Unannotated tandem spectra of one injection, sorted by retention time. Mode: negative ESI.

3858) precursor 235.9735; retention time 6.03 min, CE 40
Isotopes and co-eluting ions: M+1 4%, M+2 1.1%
| mass/charge | rel. int. |
| :-: | :-: |
| 59.0139 | 100 |
| 60.0172 | 8 |
| 61.0182 | 1 |
| 78.9591 | 1 |
| 79.9573 | 2 |
| 89.9784 | 2 |
| 116.9286 | 2 |
| 133.9679 | 6 |
| 138.9877 | 4 |
| 177.9581 | 4 |
| 192.9852 | 2 |
| 201.0714 | 10 |
| 202.0788 | 25 |
| 203.0870 | 17 |

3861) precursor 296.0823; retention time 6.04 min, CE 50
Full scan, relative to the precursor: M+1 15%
| mass/charge | rel. int. |
| :-: | :-: |
| 78.9594 | 5 |
| 134.0475 | 15 |
| 161.7989 | 2 |
| 201.0714 | 47 |
| 202.0788 | 100 |
| 203.0871 | 83 |

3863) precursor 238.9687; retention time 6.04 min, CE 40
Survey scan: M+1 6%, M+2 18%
| mass/charge | rel. int. |
| :-: | :-: |
| 59.0139 | 57 |
| 129.1201 | 3 |
| 135.9659 | 3 |
| 171.0528 | 3 |
| 201.0715 | 44 |
| 202.0548 | 3 |
| 202.0788 | 100 |
| 203.0869 | 86 |
| 207.0404 | 4 |
| 223.0295 | 5 |

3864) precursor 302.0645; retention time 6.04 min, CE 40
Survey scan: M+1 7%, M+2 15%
| mass/charge | rel. int. |
| :-: | :-: |
| 78.9591 | 62 |
| 140.0117 | 15 |
| 148.0487 | 3 |
| 158.9256 | 9 |
| 201.0499 | 6 |
| 201.0714 | 53 |
| 202.0788 | 100 |
| 203.0871 | 90 |
| 234.7447 | 3 |
| 235.1788 | 3 |
| 296.2712 | 3 |
| 302.0657 | 21 |

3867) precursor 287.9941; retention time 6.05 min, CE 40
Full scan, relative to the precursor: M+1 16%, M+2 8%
| mass/charge | rel. int. |
| :-: | :-: |
| 59.0138 | 44 |
| 120.9818 | 3 |
| 201.0714 | 50 |
| 202.0788 | 100 |
| 203.0869 | 96 |
| 274.1064 | 3 |

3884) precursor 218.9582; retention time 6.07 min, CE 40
| mass/charge | rel. int. |
| :-: | :-: |
| 59.0140 | 10 |
| 96.9603 | 8 |
| 98.9562 | 5 |
| 115.9558 | 10 |
| 159.9460 | 11 |
| 174.9688 | 6 |
| 201.0717 | 49 |
| 202.0788 | 100 |
| 203.0871 | 88 |

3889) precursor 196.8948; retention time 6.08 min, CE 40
| mass/charge | rel. int. |
| :-: | :-: |
| 78.9593 | 3 |
| 96.9602 | 5 |
| 98.9559 | 3 |
| 99.9261 | 1 |
| 116.9286 | 100 |
| 178.8848 | 1 |

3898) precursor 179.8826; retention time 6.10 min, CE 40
| mass/charge | rel. int. |
| :-: | :-: |
| 78.9593 | 6 |
| 99.9259 | 49 |
| 115.9211 | 11 |
| 146.0294 | 4 |
| 179.8827 | 100 |

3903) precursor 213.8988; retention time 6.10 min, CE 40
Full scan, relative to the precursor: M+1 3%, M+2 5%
| mass/charge | rel. int. |
| :-: | :-: |
| 78.9591 | 57 |
| 123.9586 | 4 |
| 154.8858 | 7 |
| 169.9084 | 100 |
| 201.0714 | 41 |
| 202.0788 | 99 |
| 203.0871 | 81 |
| 213.8999 | 16 |

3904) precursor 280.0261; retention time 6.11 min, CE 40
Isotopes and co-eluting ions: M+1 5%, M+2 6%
| mass/charge | rel. int. |
| :-: | :-: |
| 55.9637 | 4 |
| 78.9592 | 31 |
| 91.0381 | 4 |
| 96.9604 | 77 |
| 96.9698 | 27 |
| 134.0476 | 7 |
| 201.0721 | 43 |
| 202.0788 | 100 |
| 203.0869 | 77 |
| 211.9952 | 4 |

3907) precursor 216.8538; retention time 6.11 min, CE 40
| mass/charge | rel. int. |
| :-: | :-: |
| 59.0139 | 100 |
| 96.9602 | 26 |
| 99.9265 | 2 |
| 116.9286 | 48 |
| 132.9816 | 2 |
| 174.9925 | 21 |
| 193.8298 | 2 |
| 199.8513 | 59 |
| 201.0713 | 22 |
| 202.0788 | 57 |
| 203.0868 | 45 |
| 216.8540 | 40 |

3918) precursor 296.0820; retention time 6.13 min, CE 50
| mass/charge | rel. int. |
| :-: | :-: |
| 134.0474 | 10 |
| 143.8979 | 4 |
| 175.0356 | 4 |
| 201.0495 | 5 |
| 201.0712 | 41 |
| 202.0788 | 100 |
| 203.0867 | 88 |

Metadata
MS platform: Thermo Orbitrap Exploris 120
Preparation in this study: Colon (25 mg) homogenised in cold 80% methanol, dried, reconstituted; HILIC ( Premier ZHILIC) on Orbitrap Exploris 120, negative ESI, m/z 70-1050, pooled QC runs.
Run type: pooled QC
This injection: material: Colon; chromatography: HILIC; Premier ZHILIC column (2.1 × 100 mm, 1.7 μm)
Data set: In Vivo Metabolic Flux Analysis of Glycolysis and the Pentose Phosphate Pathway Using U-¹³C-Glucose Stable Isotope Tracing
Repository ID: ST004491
